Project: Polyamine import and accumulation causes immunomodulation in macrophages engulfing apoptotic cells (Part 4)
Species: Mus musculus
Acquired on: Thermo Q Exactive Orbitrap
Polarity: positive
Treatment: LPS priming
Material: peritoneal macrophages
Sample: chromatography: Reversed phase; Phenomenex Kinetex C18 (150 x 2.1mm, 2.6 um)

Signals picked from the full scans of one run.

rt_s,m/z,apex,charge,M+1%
46,102.055,1.1e6,-,-
46,332.932,1.0e6,-,-
46,102.092,8.9e5,-,-
46,130.086,8.2e5,-,-
46,70.066,7.7e5,-,-
46,128.071,6.8e5,-,-
46,114.055,6.1e5,-,-
46,136.076,5.7e5,-,-
46,348.856,5.0e5,-,-
46,111.056,4.9e5,-,-
46,272.929,4.6e5,-,-
46,107.071,4.1e5,-,-
46,159.084,4.1e5,-,-
46,72.045,4.0e5,-,-
46,116.011,3.7e5,-,-
46,104.071,3.4e5,-,-
46,98.988,3.0e5,-,-
46,316.960,2.7e5,-,-
46,144.102,2.6e5,-,-
46,100.051,2.4e5,-,-
46,100.040,2.2e5,-,-
46,143.070,2.1e5,-,-
46,373.910,2.1e5,-,-
46,124.039,1.9e5,-,-
46,122.060,1.8e5,-,-
46,110.060,1.4e5,-,-
46,430.861,1.3e5,-,-
46,101.035,1.3e5,-,-
46,250.879,1.2e5,-,-
46,304.929,1.2e5,-,-
46,209.987,1.1e5,-,-
46,199.169,1.0e5,-,-
46,289.911,9.7e4,-,-
46,127.112,9.7e4,-,-
46,183.138,9.2e4,-,-
46,155.070,9.2e4,-,-
46,213.184,8.7e4,-,-
46,334.932,7.8e4,-,-
46,175.090,7.8e4,-,-
46,152.071,7.6e4,-,-
46,330.937,7.2e4,-,-
46,115.039,7.1e4,-,-
46,144.138,7.0e4,-,-
46,197.117,6.8e4,-,-
46,187.132,6.2e4,-,-
46,189.010,6.1e4,-,-
46,97.065,5.7e4,-,-
46,188.128,5.7e4,-,-
46,127.087,3.6e5,-,-
46,210.127,1.9e5,-,-
46,715.063,1.6e5,-,-
46,119.082,1.2e5,-,-
46,268.937,1.1e5,-,-
46,99.013,1.1e5,-,-
46,147.031,1.0e5,-,-
46,219.987,8.2e4,-,-
46,445.825,7.4e4,-,-
46,211.983,6.9e4,-,-
46,720.018,5.5e4,-,-
46,713.065,1.8e5,-,-
46,185.153,8.9e4,-,-
47,709.071,7.3e4,-,-
47,183.996,6.3e4,-,-
47,198.010,3.9e5,-,-
47,200.007,1.4e5,-,-
47,711.069,1.3e5,-,-
47,236.994,1.3e5,-,-
47,247.979,1.2e5,-,-
47,261.932,1.1e5,-,-
47,138.495,8.6e4,-,-
47,717.059,7.5e4,-,-
47,256.889,7.1e4,-,-
47,145.086,6.6e4,-,-
47,104.046,6.5e4,-,-
47,231.903,7.9e5,-,-
47,156.984,6.9e5,-,-
47,275.934,5.3e5,-,-
47,177.957,3.4e5,-,-
47,117.102,3.3e5,-,-
47,115.958,1.5e5,-,-
47,260.010,1.4e5,-,-
47,349.053,1.3e5,-,-
47,293.906,9.8e4,-,-
47,383.825,7.7e4,-,-
47,159.102,7.7e4,-,-
47,224.963,7.6e4,-,-
47,370.880,6.3e4,-,-
47,273.931,5.9e4,-,-
47,141.077,5.9e4,-,-
47,123.067,5.4e4,-,-
48,110.522,6.9e5,-,-
48,184.933,4.5e5,-,-
48,90.092,3.4e5,-,-
48,186.930,3.0e5,-,-
48,111.092,2.9e5,-,-
48,196.909,2.8e5,-,-
48,198.906,2.8e5,-,-
48,158.981,2.3e5,-,-
48,223.963,2.0e5,-,-
48,225.955,1.6e5,-,-
48,170.957,1.6e5,-,-
48,227.911,1.4e5,-,-
48,344.856,1.1e5,-,-
48,188.879,9.7e4,-,-
48,275.959,9.3e4,-,-
48,99.092,8.1e4,-,-
48,130.018,7.3e4,-,-
48,160.005,6.5e4,-,-
48,193.930,6.3e5,-,-
48,169.006,5.6e5,-,-
48,214.003,5.5e5,-,-
48,105.520,5.3e5,-,-
48,170.009,4.9e5,-,-
48,168.960,2.8e5,-,-
48,210.009,2.4e5,-,-
48,252.943,1.9e5,-,-
48,235.916,1.9e5,-,-
48,174.994,1.8e5,-,-
48,203.974,1.7e5,-,-
48,232.961,1.6e5,-,-
48,224.948,1.6e5,-,-
48,209.983,1.3e5,-,-
48,264.989,1.3e5,-,-
48,238.952,1.3e5,-,-
48,205.003,1.2e5,-,-
48,226.959,1.0e5,-,-
48,422.828,9.7e4,-,-
48,362.825,9.7e4,-,-
48,186.008,8.5e4,-,-
48,346.852,6.6e4,-,-
48,228.898,6.5e4,-,-
48,160.977,6.5e4,-,-
48,187.096,5.9e4,-,-
48,204.982,5.6e4,-,-
48,136.931,5.2e4,-,-
48,99.014,2.4e5,-,-
48,214.987,7.9e4,-,-
48,134.039,5.9e4,-,-
48,134.081,4.5e4,-,-
49,76.076,4.5e5,-,-
49,106.087,1.4e5,-,-
49,127.979,7.8e5,-,-
49,120.066,1.2e5,-,-
49,86.026,8.7e4,-,-
49,85.051,7.6e4,-,-
50,95.031,7.9e4,-,-
50,205.971,5.5e4,-,-
50,136.035,5.1e4,-,-
50,308.090,7.1e5,1,12
50,110.522,6.1e5,-,-
50,195.968,4.6e5,-,-
50,182.029,2.2e5,-,-
50,158.012,2.1e5,-,-
50,163.956,2.0e5,-,-
50,168.982,1.6e5,-,-
50,145.097,1.0e5,-,-
50,106.520,8.8e4,-,-
50,142.991,7.6e4,-,-
50,123.117,6.0e4,-,-
50,104.046,5.4e4,-,-
50,187.107,4.9e4,-,-
50,145.990,5.7e5,-,-
50,211.940,4.0e5,-,-
50,173.985,3.9e5,-,-
50,99.014,3.4e5,-,-
50,106.539,1.4e5,-,-
50,148.042,9.0e4,-,-
50,160.116,5.6e4,-,-
50,124.076,5.6e4,-,-
51,97.534,2.5e5,-,-
51,87.056,1.7e5,-,-
51,215.016,7.6e4,-,-
51,115.123,7.2e4,-,-
51,153.127,6.1e4,-,-
51,110.024,5.7e4,-,-
51,151.978,5.5e4,-,-
51,175.108,6.5e4,-,-
51,158.154,6.4e4,-,-
51,139.050,4.6e5,-,-
51,121.040,3.6e5,-,-
51,115.087,3.1e5,-,-
51,186.993,1.3e5,-,-
51,130.097,1.2e5,-,-
51,128.046,6.1e4,-,-
51,182.993,5.9e4,-,-
51,117.955,4.7e4,-,-
52,124.097,6.5e4,-,-
52,107.518,6.1e4,-,-
52,99.014,3.7e5,-,-
52,268.103,2.2e5,-,-
52,110.522,7.7e5,-,-
52,144.065,4.9e5,-,-
52,141.139,2.9e5,-,-
52,174.956,2.1e5,-,-
52,133.968,1.8e5,-,-
52,239.935,1.4e5,-,-
52,360.828,1.3e5,-,-
52,170.981,1.1e5,-,-
52,182.081,9.5e4,-,-
52,241.216,7.2e4,-,-
52,126.989,6.3e4,-,-
52,178.949,5.8e4,-,-
53,228.978,8.0e4,-,-
53,139.123,5.9e4,-,-
53,162.992,5.6e4,-,-
53,140.988,5.6e4,-,-
53,171.076,4.8e4,-,-
53,145.049,4.7e4,-,-
53,119.086,5.7e4,-,-
53,81.071,7.9e4,-,-
53,192.963,4.6e4,-,-
54,90.056,8.4e5,-,-
54,169.977,6.7e5,-,-
54,128.951,6.0e5,-,-
54,146.961,1.9e5,-,-
54,238.927,1.3e5,-,-
54,120.024,7.2e4,-,-
54,114.972,6.9e4,-,-
54,153.077,6.5e4,-,-
54,190.987,2.3e5,-,-
54,190.967,1.8e5,-,-
54,197.153,7.8e4,-,-
54,173.980,6.8e4,-,-
54,211.169,6.6e4,-,-
54,126.989,6.5e4,-,-
54,209.153,5.9e4,-,-
54,178.086,5.4e4,-,-
54,101.080,4.6e4,-,-
54,73.066,5.4e4,-,-
55,168.013,1.7e5,-,-
55,108.056,1.0e5,-,-
56,173.960,1.6e5,-,-
56,176.952,1.3e5,-,-
56,171.959,7.5e4,-,-
56,117.055,7.3e4,-,-
56,100.059,5.9e4,-,-
56,102.128,5.1e4,-,-
56,128.019,4.7e4,-,-
56,154.997,6.4e4,-,-
56,154.086,4.5e4,-,-
57,71.061,7.8e4,-,-
57,310.854,6.4e4,-,-
57,137.096,6.1e4,-,-
57,118.032,5.3e4,-,-
57,149.940,7.8e5,-,-
57,111.985,1.2e5,-,-
57,173.956,8.4e4,-,-
57,292.884,7.7e4,-,-
57,132.975,4.2e4,-,-
57,110.522,9.0e5,-,-
57,131.930,5.3e5,-,-
57,170.961,2.8e5,-,-
57,189.959,1.3e5,-,-
57,196.008,9.7e4,-,-
57,120.024,9.6e4,-,-
57,110.024,8.7e4,-,-
57,244.950,7.7e4,-,-
57,126.989,6.9e4,-,-
57,154.996,6.6e4,-,-
57,141.102,5.6e4,-,-
57,147.945,5.5e4,-,-
57,160.969,5.0e4,-,-
58,308.857,1.0e5,-,-
58,116.036,5.3e4,-,-
58,159.076,5.5e4,-,-
58,191.971,5.2e4,-,-
58,97.065,4.6e4,-,-
58,186.131,4.9e4,-,-
59,96.961,7.8e4,-,-
59,107.518,6.0e4,-,-
59,213.982,8.5e5,-,-
59,99.014,5.3e5,-,-
59,100.012,2.5e5,-,-
59,115.017,2.0e5,-,-
59,110.522,9.8e5,-,-
59,132.102,8.7e5,1,8
59,200.995,3.6e5,-,-
59,139.963,2.7e5,-,-
59,153.998,2.6e5,-,-
59,151.937,2.5e5,-,-
59,215.979,2.4e5,-,-
59,157.974,1.8e5,-,-
59,133.927,1.6e5,-,-
59,114.967,1.4e5,-,-
59,154.996,9.1e4,-,-
59,110.024,7.4e4,-,-
59,182.962,6.0e4,-,-
59,210.932,5.8e4,-,-
59,178.949,5.4e4,-,-
59,118.943,4.6e4,-,-
59,149.953,4.6e4,-,-
59,83.086,4.6e4,-,-
60,97.515,5.8e5,-,-
60,303.920,6.1e4,-,-
60,87.005,1.2e5,-,-
60,85.077,8.0e5,-,-
60,131.082,2.8e5,-,-
60,87.092,2.8e5,-,-
60,77.999,2.4e5,-,-
60,157.988,1.6e5,-,-
60,318.886,1.4e5,-,-
60,175.954,9.9e4,-,-
60,126.990,7.7e4,-,-
60,125.964,7.6e4,-,-
60,109.524,7.1e4,-,-
60,188.128,6.7e4,-,-
60,117.028,5.9e4,-,-
60,173.000,5.9e4,-,-
60,128.118,5.8e4,-,-
60,129.055,5.5e4,-,-
61,111.969,4.0e5,-,-
61,129.979,2.0e5,-,-
61,126.103,2.0e5,-,-
61,287.888,1.3e5,-,-
61,177.979,9.5e4,-,-
61,116.082,7.0e4,-,-
61,118.032,5.5e4,-,-
61,202.143,4.8e4,-,-
61,180.989,7.4e5,-,-
61,190.979,1.0e5,-,-
61,142.959,9.6e4,-,-
61,183.985,8.8e4,-,-
61,162.967,8.4e4,-,-
61,155.974,8.0e4,-,-
61,225.131,7.6e4,-,-
61,132.976,5.7e4,-,-
61,128.144,5.7e4,-,-
61,72.938,1.1e5,-,-
61,199.917,6.5e4,-,-
62,97.969,1.1e5,-,-
62,119.025,5.9e4,-,-
62,101.528,5.7e4,-,-
62,103.087,1.0e5,-,-
63,110.519,1.4e5,-,-
63,132.978,5.6e4,-,-
63,191.971,5.4e4,-,-
63,128.082,5.0e4,-,-
63,109.023,8.3e5,-,-
63,183.989,5.3e5,-,-
63,171.993,5.0e5,-,-
63,186.956,4.8e5,-,-
63,155.993,4.1e5,-,-
63,328.914,1.3e5,-,-
63,68.994,1.2e5,-,-
63,302.913,1.1e5,-,-
63,182.976,1.1e5,-,-
63,110.016,1.1e5,-,-
63,112.520,7.0e4,-,-
63,98.509,6.8e4,-,-
63,113.960,5.7e4,-,-
63,193.989,5.7e4,-,-
63,97.065,4.7e4,-,-
63,560.078,9.9e4,-,-
63,247.964,7.0e4,-,-
63,156.138,6.9e4,-,-
64,224.011,2.8e5,-,-
64,212.011,1.7e5,-,-
64,182.993,1.1e5,-,-
64,110.024,1.0e5,-,-
64,183.985,9.9e4,-,-
64,294.862,8.4e4,-,-
64,197.000,8.0e4,-,-
64,74.099,5.1e4,-,-
64,134.973,4.7e4,-,-
64,89.507,1.2e6,-,-
64,110.522,1.1e6,-,-
64,111.519,5.5e5,-,-
64,114.964,1.4e5,-,-
64,137.987,1.3e5,-,-
64,156.966,1.2e5,-,-
64,123.041,1.1e5,-,-
64,90.009,7.0e4,-,-
64,144.957,6.6e4,-,-
64,136.112,5.4e4,-,-
64,112.062,4.7e4,-,-
65,116.962,8.7e4,-,-
65,88.510,7.9e4,-,-
65,276.896,6.1e4,-,-
65,132.531,5.6e4,-,-
65,303.883,5.4e4,-,-
65,123.117,5.3e4,-,-
65,104.035,7.9e4,-,-
65,304.891,6.4e4,-,-
65,183.945,6.1e4,-,-
65,102.536,6.0e5,-,-
65,152.995,5.1e5,-,-
65,170.985,4.4e5,-,-
65,196.016,2.5e5,-,-
65,104.031,1.7e5,-,-
65,130.966,1.7e5,-,-
65,182.992,8.8e4,-,-
65,115.039,6.5e4,-,-
65,146.980,6.3e4,-,-
65,111.044,6.1e4,-,-
65,188.978,6.0e4,-,-
65,261.917,4.9e4,-,-
66,130.533,9.7e4,-,-
66,342.014,9.4e4,-,-
66,196.039,7.6e4,-,-
66,128.143,6.9e4,-,-
